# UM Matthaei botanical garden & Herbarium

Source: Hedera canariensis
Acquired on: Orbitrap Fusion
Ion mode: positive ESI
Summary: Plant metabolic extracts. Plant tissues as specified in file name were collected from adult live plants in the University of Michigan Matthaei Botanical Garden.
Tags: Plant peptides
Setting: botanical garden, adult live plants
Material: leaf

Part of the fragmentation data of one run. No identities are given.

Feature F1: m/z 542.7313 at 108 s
122.9247 : 73.0 | 206.8859 : 100.0 | 290.8471 : 22.1

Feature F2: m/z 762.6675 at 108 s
122.9247 : 77.1 | 190.9118 : 24.6 | 206.8860 : 98.7 | 258.8994 : 5.3 | 274.8734 : 100.0 | 290.8473 : 82.8 | 290.8799 : 3.5 | 358.8337 : 12.5 | 426.8256 : 8.3 | 442.7958 : 6.0

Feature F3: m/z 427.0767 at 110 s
189.0073 : 14.0 | 201.0069 : 17.7 | 219.0179 : 14.9 | 243.0170 : 20.4 | 261.0281 : 100.0 | 265.0227 : 14.7 | 279.0386 : 70.1 | 291.0387 : 21.6 | 321.0497 : 43.2 | 427.0756 : 20.8

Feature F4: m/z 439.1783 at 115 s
82.8679 : 5.2 | 180.9099 : 5.8 | 231.0839 : 100.0 | 338.0833 : 15.2 | 375.1279 : 12.3

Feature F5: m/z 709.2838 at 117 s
329.1857 : 100.0 | 345.1806 : 27.9 | 385.1743 : 6.4 | 547.2288 : 42.0 | 709.2792 : 77.0

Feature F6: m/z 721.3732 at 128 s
313.1908 : 12.6 | 343.2013 : 100.0 | 373.2122 : 26.2

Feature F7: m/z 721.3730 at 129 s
313.1906 : 11.7 | 343.2016 : 100.0 | 373.2121 : 38.2 | 447.1890 : 2.6 | 513.7388 : 2.7

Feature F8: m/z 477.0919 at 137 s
251.0219 : 6.5 | 269.0328 : 13.4 | 287.0436 : 41.8 | 305.0536 : 5.9 | 311.0438 : 79.6 | 329.0543 : 100.0 | 347.0643 : 9.2 | 431.0860 : 15.6 | 449.0934 : 25.4 | 477.0927 : 27.2

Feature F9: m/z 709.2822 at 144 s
80.1088 : 3.6 | 159.9766 : 4.1 | 274.7758 : 4.9 | 298.2384 : 4.2 | 338.0258 : 7.5 | 341.1862 : 34.4 | 351.0585 : 3.6 | 369.1809 : 13.1 | 547.2291 : 51.1 | 709.2809 : 100.0

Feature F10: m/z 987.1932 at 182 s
337.0227 : 56.2 | 355.0332 : 95.4 | 373.0441 : 70.1 | 397.0428 : 34.3 | 473.0388 : 14.8 | 491.0489 : 69.9 | 499.0768 : 11.7 | 509.0604 : 100.0 | 653.1041 : 16.6 | 671.1125 : 64.1

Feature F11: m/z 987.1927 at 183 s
337.0223 : 42.9 | 355.0335 : 95.7 | 373.0433 : 69.2 | 397.0438 : 27.6 | 491.0490 : 59.5 | 499.0762 : 12.8 | 509.0602 : 100.0 | 517.0875 : 10.8 | 653.1038 : 18.1 | 671.1122 : 53.0

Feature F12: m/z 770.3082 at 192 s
109.0652 : 4.0 | 151.0752 : 4.3 | 179.0703 : 35.0 | 197.0808 : 27.8 | 215.0914 : 100.0 | 341.1231 : 6.4 | 359.1328 : 6.0 | 394.1706 : 2.5

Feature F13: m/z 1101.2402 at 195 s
163.0388 : 9.5 | 375.0389 : 4.4 | 393.0488 : 13.7 | 411.0591 : 17.4 | 429.0701 : 39.4 | 555.0801 : 12.5 | 567.1002 : 4.5 | 573.0923 : 12.5 | 729.1332 : 26.3 | 747.1437 : 100.0

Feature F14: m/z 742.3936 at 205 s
370.1886 : 77.5 | 373.2119 : 100.0 | 374.2156 : 19.7

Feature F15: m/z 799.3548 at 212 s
151.0394 : 2.1 | 166.0864 : 17.3 | 190.0864 : 2.7 | 204.0650 : 5.1 | 211.0602 : 4.9 | 212.1283 : 8.2 | 281.1289 : 2.9 | 367.1664 : 3.3 | 385.1757 : 100.0 | 415.1862 : 77.9

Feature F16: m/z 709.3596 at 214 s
138.0914 : 2.6 | 180.1020 : 14.1 | 293.1648 : 2.7 | 311.1753 : 100.0 | 329.1856 : 9.6 | 337.1562 : 3.6 | 337.1858 : 3.1 | 341.1858 : 31.0 | 369.1806 : 6.8 | 399.1915 : 69.5

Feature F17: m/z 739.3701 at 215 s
180.1018 : 12.4 | 337.1541 : 2.5 | 341.1858 : 100.0 | 399.1913 : 59.3

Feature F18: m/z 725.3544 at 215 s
138.0914 : 7.1 | 180.1019 : 20.3 | 267.1496 : 2.7 | 309.1596 : 2.3 | 327.1331 : 4.1 | 327.1701 : 52.9 | 337.1546 : 4.3 | 369.1447 : 2.0 | 399.1915 : 100.0

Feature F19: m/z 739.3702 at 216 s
180.1019 : 10.6 | 337.1556 : 2.1 | 341.1861 : 100.0 | 399.1916 : 56.9

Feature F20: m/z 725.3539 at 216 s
138.0916 : 5.7 | 180.1020 : 19.6 | 309.1599 : 3.7 | 327.1322 : 3.0 | 327.1700 : 50.9 | 337.1537 : 3.2 | 341.1858 : 28.8 | 384.2045 : 21.0 | 385.2108 : 17.8 | 399.1914 : 100.0

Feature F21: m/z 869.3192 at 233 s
85.0290 : 2.9 | 311.1024 : 10.7 | 351.1339 : 13.5 | 365.1500 : 4.1 | 383.1600 : 100.0 | 545.2129 : 40.1

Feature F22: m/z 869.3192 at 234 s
85.0288 : 2.5 | 311.1028 : 8.0 | 351.1339 : 12.2 | 365.1494 : 3.2 | 383.1601 : 100.0 | 545.2129 : 39.0

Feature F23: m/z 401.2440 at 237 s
174.0915 : 1.9 | 192.0656 : 2.6 | 239.0890 : 2.2 | 309.1594 : 2.4 | 310.1435 : 1.7 | 327.1701 : 19.8 | 341.1859 : 5.8 | 369.1440 : 9.5 | 383.1980 : 1.4 | 401.2455 : 100.0

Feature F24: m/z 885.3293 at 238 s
144.0809 : 7.4 | 163.0388 : 12.6 | 282.1113 : 5.7 | 334.1439 : 15.7 | 340.1537 : 7.9 | 352.1535 : 20.8 | 369.1802 : 4.9 | 514.2072 : 100.0 | 531.2337 : 28.9 | 885.3273 : 16.9

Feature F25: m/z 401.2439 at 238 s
160.0753 : 4.4 | 174.0914 : 100.0 | 217.0980 : 3.9 | 240.1220 : 6.1 | 282.1727 : 4.6 | 327.1702 : 26.7 | 341.1859 : 16.2 | 369.1814 : 8.6 | 383.1974 : 38.8 | 401.2461 : 89.4

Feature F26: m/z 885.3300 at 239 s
144.0809 : 8.5 | 163.0387 : 13.0 | 282.1125 : 7.7 | 334.1432 : 16.3 | 340.1527 : 7.2 | 352.1541 : 24.4 | 369.1794 : 5.8 | 514.2074 : 100.0 | 531.2336 : 28.3 | 885.3287 : 16.3

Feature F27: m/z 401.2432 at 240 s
264.1382 : 4.0 | 268.1332 : 5.9 | 282.1487 : 3.1 | 292.1330 : 14.2 | 310.1436 : 66.5 | 327.1702 : 8.3 | 352.1545 : 3.6 | 370.1649 : 5.2 | 383.1973 : 3.4 | 401.2444 : 100.0

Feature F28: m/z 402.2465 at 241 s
265.1412 : 1.5 | 269.1364 : 2.1 | 293.1364 : 6.4 | 310.1436 : 5.1 | 311.1469 : 28.3 | 328.1736 : 6.8 | 353.1570 : 1.8 | 371.1677 : 2.2 | 384.2000 : 2.3 | 402.2471 : 100.0

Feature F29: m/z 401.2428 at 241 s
264.1379 : 1.4 | 268.1330 : 2.1 | 282.1479 : 1.1 | 292.1330 : 4.9 | 310.1436 : 22.5 | 327.1699 : 7.6 | 352.1554 : 1.1 | 370.1651 : 1.7 | 383.1962 : 3.6 | 401.2438 : 100.0

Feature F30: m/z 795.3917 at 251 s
280.1329 : 3.3 | 306.1495 : 3.2 | 323.1753 : 100.0 | 341.1862 : 2.0 | 383.1966 : 42.9 | 401.2077 : 16.1

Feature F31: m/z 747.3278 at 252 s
249.1136 : 3.4 | 323.1751 : 31.3 | 341.1850 : 11.1 | 383.1964 : 14.8 | 385.2113 : 4.9 | 387.1912 : 7.9 | 401.2060 : 6.0 | 585.2849 : 3.4 | 729.3267 : 6.2 | 747.3363 : 100.0

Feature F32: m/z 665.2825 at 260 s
336.1101 : 9.6 | 337.1182 : 17.6 | 367.1287 : 32.7 | 368.1365 : 68.2 | 369.1445 : 46.9 | 370.1525 : 15.5 | 478.1972 : 15.1 | 493.1841 : 8.6 | 508.2081 : 100.0 | 510.2239 : 29.0

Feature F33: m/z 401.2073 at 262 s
280.1333 : 1.8 | 291.1488 : 1.1 | 309.1595 : 1.1 | 323.1753 : 15.3 | 324.1584 : 1.1 | 327.1699 : 1.9 | 351.1706 : 1.3 | 365.2220 : 1.1 | 383.1959 : 11.9 | 401.2048 : 100.0

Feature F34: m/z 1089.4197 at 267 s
188.0706 : 25.9 | 311.1028 : 14.1 | 340.1540 : 15.1 | 343.1286 : 27.3 | 381.1439 : 19.5 | 395.1602 : 27.2 | 396.1441 : 39.4 | 413.1703 : 79.5 | 558.1970 : 22.4 | 575.2232 : 100.0

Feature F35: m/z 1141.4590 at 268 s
188.0707 : 25.0 | 311.1028 : 13.5 | 340.1541 : 17.1 | 343.1288 : 26.8 | 381.1441 : 21.8 | 395.1599 : 27.1 | 396.1440 : 41.6 | 413.1704 : 88.5 | 558.1968 : 27.1 | 575.2232 : 100.0

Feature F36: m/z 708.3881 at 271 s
152.0706 : 32.8 | 153.0740 : 10.9 | 194.1178 : 9.7 | 210.1122 : 9.1 | 352.1369 : 13.7 | 354.1935 : 52.9 | 355.2015 : 100.0 | 383.1602 : 14.0 | 384.1629 : 28.2 | 546.2159 : 10.7

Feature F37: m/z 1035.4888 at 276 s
144.0808 : 6.8 | 165.0546 : 3.6 | 308.1277 : 3.8 | 322.1436 : 5.3 | 334.1435 : 13.2 | 340.1541 : 10.6 | 352.1541 : 18.1 | 369.1806 : 9.8 | 514.2072 : 100.0 | 531.2335 : 95.1

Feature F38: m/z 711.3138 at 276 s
339.1692 : 5.8 | 367.2015 : 8.0 | 429.1801 : 13.3 | 447.1913 : 36.7 | 461.2068 : 5.8 | 479.2176 : 26.1 | 531.2509 : 16.0 | 549.2595 : 7.9 | 693.2999 : 6.6 | 711.3077 : 100.0

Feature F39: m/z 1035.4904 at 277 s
144.0807 : 6.5 | 282.1121 : 3.2 | 322.1435 : 5.0 | 334.1439 : 11.5 | 340.1541 : 11.3 | 351.1705 : 3.9 | 352.1543 : 18.2 | 369.1809 : 10.5 | 514.2073 : 100.0 | 531.2337 : 97.7

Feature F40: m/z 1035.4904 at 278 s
144.0808 : 6.2 | 165.0544 : 4.0 | 322.1427 : 3.7 | 334.1433 : 10.0 | 340.1543 : 12.1 | 351.1703 : 3.0 | 352.1544 : 16.6 | 369.1803 : 9.1 | 514.2072 : 87.5 | 531.2337 : 100.0

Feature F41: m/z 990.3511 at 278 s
144.0808 : 7.3 | 320.1284 : 3.9 | 322.1434 : 4.7 | 334.1438 : 11.4 | 340.1543 : 11.5 | 351.1702 : 3.9 | 352.1542 : 19.1 | 369.1805 : 9.7 | 514.2073 : 100.0 | 531.2338 : 96.8

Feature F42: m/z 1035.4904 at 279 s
144.0808 : 5.5 | 282.1125 : 3.1 | 322.1432 : 4.4 | 334.1435 : 9.7 | 340.1541 : 9.2 | 351.1708 : 3.3 | 352.1541 : 16.5 | 369.1808 : 9.9 | 514.2073 : 95.1 | 531.2337 : 100.0

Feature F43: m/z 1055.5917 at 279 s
144.0809 : 4.2 | 165.0543 : 2.4 | 322.1442 : 4.0 | 334.1437 : 6.7 | 340.1544 : 7.5 | 351.1681 : 2.4 | 352.1540 : 10.8 | 369.1807 : 8.4 | 514.2074 : 74.4 | 531.2337 : 100.0

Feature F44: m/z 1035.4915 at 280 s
144.0811 : 5.4 | 334.1445 : 6.4 | 340.1549 : 11.5 | 352.1547 : 14.2 | 369.1817 : 13.0 | 512.1917 : 56.6 | 514.2079 : 96.1 | 529.2731 : 15.4 | 531.2339 : 100.0 | 745.9154 : 5.6

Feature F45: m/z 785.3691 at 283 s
367.2018 : 57.1 | 383.1965 : 100.0 | 397.2083 : 2.4

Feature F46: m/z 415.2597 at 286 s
186.1274 : 1.4 | 188.1070 : 1.8 | 195.0650 : 1.6 | 228.1015 : 1.3 | 295.1803 : 3.7 | 337.1910 : 18.7 | 341.1857 : 23.7 | 383.1983 : 2.1 | 397.2122 : 30.8 | 415.2623 : 100.0

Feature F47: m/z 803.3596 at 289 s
165.0916 : 3.6 | 323.1759 : 2.5 | 383.1960 : 100.0 | 384.1993 : 11.5 | 385.2046 : 6.8 | 803.3595 : 28.1

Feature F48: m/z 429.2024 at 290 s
178.0869 : 1.2 | 210.1126 : 1.2 | 218.0808 : 1.9 | 220.0967 : 13.1 | 261.1235 : 3.5 | 299.1386 : 2.1 | 353.1482 : 2.0 | 369.1810 : 1.3 | 397.1743 : 41.1 | 429.1965 : 100.0

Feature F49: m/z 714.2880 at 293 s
182.0815 : 11.0 | 255.1484 : 10.4 | 321.1237 : 27.7 | 339.1337 : 100.0 | 353.1492 : 40.4 | 371.1599 : 70.2 | 427.1499 : 9.3 | 502.1976 : 11.1 | 533.2121 : 11.2 | 534.2221 : 9.6

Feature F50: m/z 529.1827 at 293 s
174.0555 : 2.1 | 201.0673 : 3.3 | 297.0871 : 36.2 | 298.0970 : 2.0 | 321.1245 : 2.7 | 349.1181 : 22.0 | 350.1389 : 2.7 | 367.1286 : 100.0 | 512.1915 : 26.2

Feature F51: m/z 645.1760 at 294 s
194.0807 : 5.5 | 214.0323 : 3.9 | 269.0382 : 6.9 | 381.0513 : 5.8 | 423.1018 : 7.6 | 433.0858 : 14.4 | 451.0959 : 100.0 | 465.1109 : 9.4 | 483.1223 : 50.2 | 645.1784 : 6.8

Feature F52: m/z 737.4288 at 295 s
323.1760 : 5.2 | 325.1916 : 4.4 | 341.1875 : 3.1 | 353.1869 : 5.8 | 369.1800 : 9.5 | 399.2644 : 3.3 | 425.2433 : 17.2 | 637.3412 : 3.6 | 663.3537 : 13.7 | 737.4275 : 100.0

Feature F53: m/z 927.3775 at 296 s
179.0706 : 2.2 | 193.0861 : 2.4 | 211.0970 : 2.0 | 323.1388 : 24.0 | 393.1786 : 3.4 | 533.2268 : 2.5 | 555.2332 : 7.9 | 695.2806 : 76.5 | 765.3210 : 6.8 | 927.3749 : 100.0

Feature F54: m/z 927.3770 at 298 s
193.0871 : 3.4 | 307.1810 : 8.9 | 323.1392 : 24.9 | 393.1810 : 4.3 | 533.2292 : 3.8 | 555.2346 : 8.2 | 695.2806 : 71.3 | 695.3947 : 5.4 | 765.3245 : 8.8 | 927.3755 : 100.0

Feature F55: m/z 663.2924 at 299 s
70.0658 : 26.1 | 82.0658 : 2.7 | 107.0494 : 5.2 | 236.1281 : 72.2 | 278.1176 : 9.0 | 381.1806 : 100.0 | 394.1884 : 14.4 | 395.1968 : 3.4 | 442.1857 : 2.7 | 663.2893 : 40.9

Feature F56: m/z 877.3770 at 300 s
180.1020 : 3.7 | 323.1745 : 28.0 | 325.1551 : 5.3 | 339.1708 : 19.3 | 340.1778 : 47.1 | 341.1859 : 30.7 | 505.2331 : 26.5 | 683.2985 : 4.6 | 715.3231 : 12.3 | 877.3748 : 100.0

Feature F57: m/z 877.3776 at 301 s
323.1752 : 24.0 | 339.1701 : 17.1 | 340.1780 : 61.3 | 341.1857 : 23.5 | 505.2330 : 29.3 | 683.2949 : 6.1 | 697.3140 : 5.5 | 715.3237 : 13.0 | 859.3663 : 5.1 | 877.3746 : 100.0

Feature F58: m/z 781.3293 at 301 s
136.0758 : 4.0 | 164.0705 : 9.6 | 273.1595 : 10.7 | 299.1394 : 7.3 | 311.1024 : 3.8 | 329.1130 : 100.0 | 401.2451 : 8.6 | 438.2029 : 10.2 | 450.2043 : 5.2 | 601.2658 : 12.8

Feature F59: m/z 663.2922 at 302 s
70.0658 : 25.6 | 82.0656 : 2.6 | 107.0495 : 4.0 | 236.1280 : 69.1 | 278.1176 : 9.4 | 381.1805 : 100.0 | 394.1884 : 13.7 | 395.1977 : 3.0 | 442.1846 : 3.2 | 663.2900 : 36.5

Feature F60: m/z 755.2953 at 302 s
165.0544 : 8.0 | 306.1115 : 6.0 | 337.1902 : 6.2 | 338.1383 : 12.4 | 367.1647 : 100.0 | 491.1768 : 13.0 | 523.2077 : 12.7 | 561.2217 : 7.3 | 593.2490 : 41.3 | 755.3046 : 58.4

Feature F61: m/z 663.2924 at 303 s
70.0658 : 24.8 | 82.0657 : 2.7 | 107.0495 : 5.6 | 236.1281 : 68.5 | 278.1178 : 8.8 | 381.1808 : 100.0 | 394.1889 : 12.9 | 395.1967 : 3.5 | 442.1842 : 4.1 | 663.2892 : 38.8

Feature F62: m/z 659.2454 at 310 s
335.1028 : 41.5 | 359.1382 : 20.0 | 387.1333 : 47.0 | 405.1444 : 100.0 | 419.1592 : 37.8 | 429.1454 : 29.0 | 437.1715 : 39.5 | 447.1552 : 36.4 | 465.1648 : 17.5 | 479.1821 : 23.3

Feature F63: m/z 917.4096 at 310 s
167.0707 : 9.9 | 234.1270 : 7.6 | 263.1300 : 8.6 | 277.1692 : 6.1 | 294.1499 : 14.7 | 305.1639 : 21.2 | 323.1756 : 11.5 | 337.1908 : 33.9 | 351.1714 : 6.8 | 917.4058 : 100.0

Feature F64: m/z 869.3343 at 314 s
127.0392 : 4.4 | 177.0546 : 100.0 | 195.0650 : 7.9 | 321.0966 : 10.2 | 337.1543 : 12.9 | 339.1073 : 19.3 | 352.1544 : 5.2 | 369.1805 : 68.0 | 675.2537 : 9.1 | 869.3278 : 7.7

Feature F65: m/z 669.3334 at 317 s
85.0291 : 3.9 | 127.0391 : 2.8 | 145.0499 : 2.6 | 167.0701 : 7.2 | 177.0546 : 8.8 | 209.0808 : 8.8 | 211.0973 : 2.4 | 227.0913 : 16.5 | 281.2012 : 100.0 | 507.3225 : 4.8

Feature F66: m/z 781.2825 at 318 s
175.0389 : 9.2 | 188.0705 : 13.2 | 207.0651 : 100.0 | 311.1028 : 5.4 | 343.1282 : 5.9 | 351.1072 : 5.9 | 369.1176 : 4.8 | 395.1600 : 11.1 | 396.1440 : 10.9 | 413.1703 : 12.9

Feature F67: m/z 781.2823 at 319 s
175.0394 : 8.4 | 188.0709 : 11.7 | 207.0651 : 100.0 | 343.1300 : 8.0 | 351.1079 : 7.4 | 383.1972 : 6.5 | 395.1594 : 12.1 | 396.1435 : 11.7 | 399.1911 : 13.0 | 413.1709 : 18.6

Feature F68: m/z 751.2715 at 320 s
165.0550 : 6.3 | 177.0546 : 100.0 | 188.0704 : 11.8 | 311.1030 : 6.8 | 321.0962 : 8.4 | 353.1853 : 7.1 | 395.1601 : 9.9 | 396.1442 : 13.1 | 399.1904 : 8.7 | 413.1710 : 17.2

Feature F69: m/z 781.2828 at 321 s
165.0546 : 8.3 | 175.0395 : 4.9 | 188.0717 : 4.9 | 207.0652 : 100.0 | 351.1075 : 11.7 | 369.1178 : 21.7 | 383.2357 : 6.9 | 395.1609 : 9.3 | 396.1432 : 5.7 | 399.1911 : 8.6

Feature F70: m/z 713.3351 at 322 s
193.0864 : 11.0 | 235.1231 : 23.6 | 237.1373 : 4.6 | 251.1536 : 7.3 | 316.0781 : 3.8 | 329.1285 : 9.2 | 331.1444 : 42.4 | 579.2734 : 23.0 | 653.3120 : 49.0 | 713.3331 : 100.0

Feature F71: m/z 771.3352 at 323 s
139.0392 : 15.4 | 195.0644 : 4.7 | 323.1738 : 7.1 | 349.1899 : 5.3 | 351.1699 : 61.7 | 383.1960 : 29.4 | 409.2124 : 20.7 | 411.1920 : 15.6 | 609.2804 : 24.0 | 771.3273 : 100.0

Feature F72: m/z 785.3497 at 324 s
107.0500 : 4.7 | 165.0549 : 9.9 | 177.0549 : 10.3 | 209.0811 : 9.1 | 381.1833 : 4.9 | 425.2071 : 100.0 | 425.2599 : 6.9 | 623.2979 : 15.0 | 753.3210 : 9.7 | 785.3467 : 39.0

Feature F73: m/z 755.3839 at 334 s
165.0549 : 8.1 | 337.1920 : 13.0 | 339.1695 : 18.7 | 339.2071 : 42.9 | 395.2327 : 100.0 | 501.2393 : 11.8 | 519.2497 : 9.7 | 593.3219 : 17.1 | 663.2953 : 9.3 | 681.3022 : 27.6

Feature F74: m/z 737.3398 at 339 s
339.2062 : 29.3 | 353.1122 : 10.3 | 383.1233 : 13.5 | 385.1373 : 9.6 | 441.2016 : 100.0 | 473.1585 : 5.8 | 505.1854 : 9.8 | 580.2645 : 37.9 | 581.2726 : 5.2 | 598.2740 : 13.4

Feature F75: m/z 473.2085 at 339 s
296.1850 : 0.8 | 359.1028 : 2.8 | 374.1257 : 1.8 | 382.1881 : 0.8 | 399.1910 : 2.2 | 441.1810 : 2.9 | 455.2537 : 2.6 | 456.1967 : 0.7 | 456.2615 : 18.5 | 473.2065 : 100.0

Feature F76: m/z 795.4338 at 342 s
174.0916 : 2.1 | 295.1801 : 3.7 | 379.2376 : 13.4 | 397.2485 : 100.0 | 399.1913 : 38.7

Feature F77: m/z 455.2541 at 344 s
185.1084 : 3.4 | 250.1237 : 2.9 | 278.1196 : 3.1 | 279.1252 : 7.4 | 310.1426 : 8.2 | 321.1602 : 10.3 | 347.1364 : 2.7 | 353.1868 : 10.7 | 437.2099 : 2.3 | 455.2577 : 100.0

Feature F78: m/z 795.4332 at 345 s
136.0757 : 2.2 | 295.1808 : 5.1 | 305.1635 : 2.9 | 379.2379 : 15.2 | 397.2484 : 100.0 | 399.1913 : 52.3

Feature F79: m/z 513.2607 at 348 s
368.1498 : 3.2 | 410.1963 : 14.0 | 411.1887 : 2.2 | 453.2342 : 4.0 | 468.2055 : 1.6 | 469.3057 : 2.2 | 470.2170 : 10.5 | 485.2296 : 8.3 | 495.2460 : 5.1 | 513.2612 : 100.0

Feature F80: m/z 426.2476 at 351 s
131.0704 : 9.1 | 264.1591 : 2.1 | 292.1531 : 4.5 | 323.1754 : 22.3 | 324.1786 : 85.4 | 426.2469 : 100.0

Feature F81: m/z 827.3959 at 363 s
165.0544 : 7.3 | 177.0549 : 8.0 | 255.1130 : 5.4 | 351.1693 : 21.0 | 411.1913 : 19.4 | 467.2539 : 100.0 | 665.3425 : 17.1 | 693.2994 : 7.2 | 753.3234 : 17.1 | 827.3958 : 55.2

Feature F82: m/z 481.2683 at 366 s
70.9572 : 2.2 | 221.1066 : 3.1 | 267.7849 : 2.2 | 297.1225 : 2.4 | 343.0200 : 2.2 | 344.1617 : 2.2 | 379.1293 : 11.1 | 446.9895 : 2.2 | 449.2433 : 62.3 | 481.2701 : 100.0

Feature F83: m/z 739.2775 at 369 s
120.0810 : 7.9 | 329.1285 : 59.1 | 330.1372 : 4.1 | 331.1440 : 73.2 | 353.1504 : 5.2 | 365.1487 : 7.7 | 462.2177 : 3.9 | 677.2742 : 3.5 | 695.2858 : 100.0 | 739.2710 : 10.2

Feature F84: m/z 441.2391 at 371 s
158.0963 : 16.4 | 172.1119 : 3.1 | 263.1547 : 5.0 | 265.1700 : 17.0 | 307.1440 : 6.4 | 322.1689 : 4.9 | 339.1703 : 100.0 | 339.2056 : 6.2 | 367.2035 : 6.9 | 423.2651 : 16.0

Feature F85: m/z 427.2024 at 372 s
265.1658 : 2.7 | 282.1477 : 8.5 | 293.1649 : 15.0 | 294.1486 : 13.5 | 296.1566 : 5.4 | 323.1766 : 4.2 | 324.1789 : 10.4 | 325.1875 : 45.1 | 353.1837 : 9.8 | 427.2032 : 100.0

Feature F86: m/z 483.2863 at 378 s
198.0904 : 3.8 | 264.1373 : 3.9 | 290.1539 : 50.3 | 307.1804 : 11.0 | 323.1752 : 7.0 | 331.1811 : 5.7 | 338.2669 : 2.7 | 349.1910 : 100.0 | 357.1903 : 2.9 | 423.2645 : 7.9

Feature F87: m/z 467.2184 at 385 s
305.1289 : 4.6 | 333.1231 : 4.0 | 334.1308 : 2.9 | 349.1189 : 2.5 | 365.1497 : 6.3 | 393.1441 : 27.8 | 407.1954 : 13.8 | 426.2478 : 3.8 | 435.1907 : 5.8 | 467.2176 : 100.0

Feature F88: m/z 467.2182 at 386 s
305.1287 : 4.1 | 309.1234 : 2.4 | 333.1221 : 3.5 | 334.1304 : 4.4 | 349.1183 : 4.1 | 365.1484 : 5.0 | 393.1446 : 27.1 | 407.1962 : 12.4 | 435.1900 : 6.4 | 467.2174 : 100.0

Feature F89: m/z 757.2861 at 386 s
184.0734 : 40.9 | 185.0768 : 4.5 | 325.1198 : 2.9 | 338.0895 : 1.7 | 338.1252 : 1.9 | 401.1490 : 7.4 | 433.1757 : 38.9 | 713.2953 : 2.0 | 725.2576 : 5.2 | 757.2860 : 100.0

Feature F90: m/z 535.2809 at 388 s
64.9780 : 2.5 | 121.0157 : 3.1 | 331.1435 : 6.5 | 338.1120 : 4.5 | 338.1470 : 3.2 | 429.1816 : 12.1 | 461.2073 : 100.0 | 517.2719 : 5.0 | 535.2889 : 47.6

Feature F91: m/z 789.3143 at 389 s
279.1132 : 7.9 | 421.2127 : 18.5 | 465.2012 : 100.0 | 641.3125 : 9.1 | 701.3301 : 39.6 | 713.2933 : 13.7 | 725.2567 : 7.9 | 745.3152 : 9.2 | 757.2878 : 21.0 | 789.3080 : 87.9

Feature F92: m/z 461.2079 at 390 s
54.0247 : 1.4 | 84.8885 : 1.5 | 277.0609 : 2.2 | 317.0920 : 6.3 | 365.4116 : 1.8 | 397.1183 : 2.6 | 401.1844 : 2.8 | 429.1867 : 20.5 | 453.8441 : 1.6 | 461.2084 : 100.0

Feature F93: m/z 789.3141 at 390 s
281.1276 : 6.8 | 325.1177 : 9.3 | 419.1953 : 11.8 | 421.2122 : 21.9 | 465.2020 : 100.0 | 669.3067 : 12.6 | 701.3315 : 32.7 | 713.2983 : 8.7 | 757.2872 : 14.9 | 789.3118 : 85.9

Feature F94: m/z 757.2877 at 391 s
84.9471 : 3.1 | 184.0734 : 100.0 | 185.0765 : 18.9 | 325.1177 : 12.2 | 347.7794 : 4.0 | 401.1511 : 26.4 | 433.1761 : 96.0 | 556.1738 : 3.7 | 725.2567 : 9.5 | 757.2863 : 88.8

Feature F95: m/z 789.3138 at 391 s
281.1285 : 10.8 | 325.1179 : 11.8 | 419.1978 : 7.9 | 421.2118 : 19.9 | 465.2019 : 100.0 | 669.3050 : 8.8 | 701.3333 : 32.0 | 713.2955 : 9.6 | 757.2859 : 13.2 | 789.3128 : 76.2

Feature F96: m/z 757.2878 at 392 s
86.0971 : 3.4 | 184.0733 : 100.0 | 185.0766 : 14.9 | 186.9346 : 3.3 | 253.1921 : 3.3 | 325.1185 : 7.3 | 401.1500 : 20.2 | 433.1764 : 55.4 | 719.8865 : 4.4 | 757.2866 : 66.0

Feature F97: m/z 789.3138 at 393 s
281.1281 : 7.6 | 325.1183 : 11.9 | 419.1954 : 4.7 | 421.2119 : 15.6 | 465.2021 : 100.0 | 669.3066 : 6.9 | 701.3324 : 23.0 | 713.2961 : 7.0 | 757.2853 : 9.1 | 789.3124 : 67.6

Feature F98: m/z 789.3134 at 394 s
281.1288 : 7.8 | 325.1184 : 12.7 | 419.1952 : 6.5 | 421.2147 : 16.4 | 465.2021 : 100.0 | 669.3116 : 8.1 | 701.3297 : 30.9 | 713.2974 : 9.0 | 757.2808 : 12.2 | 789.3119 : 64.0

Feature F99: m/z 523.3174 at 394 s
144.0808 : 5.7 | 170.0973 : 3.3 | 171.0916 : 4.2 | 377.2229 : 5.1 | 389.2220 : 7.1 | 417.2178 : 12.9 | 421.2484 : 100.0 | 449.2461 : 15.1 | 505.3049 : 4.6 | 523.3167 : 91.9

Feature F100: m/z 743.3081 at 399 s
195.0035 : 1.7 | 311.2600 : 2.0 | 338.1317 : 1.6 | 375.1729 : 1.3 | 419.1958 : 27.7 | 571.4714 : 21.1 | 597.4825 : 1.3 | 602.5197 : 1.7 | 699.3132 : 1.9 | 743.3064 : 100.0

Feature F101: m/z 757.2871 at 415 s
86.0969 : 3.7 | 184.0734 : 100.0 | 185.0772 : 12.2 | 325.1185 : 4.3 | 401.1485 : 9.9 | 433.1755 : 36.6 | 725.2673 : 2.2 | 757.2851 : 39.1

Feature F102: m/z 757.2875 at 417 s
125.0000 : 2.2 | 184.0734 : 100.0 | 185.0771 : 11.2 | 338.0975 : 2.0 | 433.1768 : 12.5 | 725.2574 : 2.6 | 757.2859 : 53.3

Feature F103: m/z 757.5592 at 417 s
125.0006 : 2.3 | 184.0734 : 100.0 | 185.0769 : 13.8 | 433.1756 : 2.7 | 757.5580 : 12.0

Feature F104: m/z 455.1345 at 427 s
270.1487 : 73.3 | 271.1520 : 100.0 | 455.1343 : 67.6

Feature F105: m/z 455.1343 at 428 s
105.0702 : 2.2 | 270.1488 : 73.0 | 271.1521 : 100.0 | 455.1344 : 94.8

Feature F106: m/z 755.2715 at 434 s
327.1127 : 11.6 | 359.1387 : 46.7 | 397.1391 : 100.0 | 755.2654 : 2.4

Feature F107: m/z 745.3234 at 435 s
281.1284 : 31.0 | 351.1703 : 44.5 | 419.1955 : 9.0 | 421.2126 : 9.6 | 465.2021 : 100.0 | 641.3122 : 10.6 | 669.3071 : 23.0 | 701.3334 : 8.9 | 713.2974 : 8.6 | 745.3227 : 56.6

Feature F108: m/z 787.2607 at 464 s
184.0733 : 100.0 | 185.0768 : 12.7 | 325.1185 : 13.4 | 351.1337 : 82.8 | 675.2233 : 10.8 | 693.2340 : 37.5 | 711.2444 : 22.4 | 725.2599 : 15.1 | 743.2704 : 30.7 | 787.2609 : 37.4
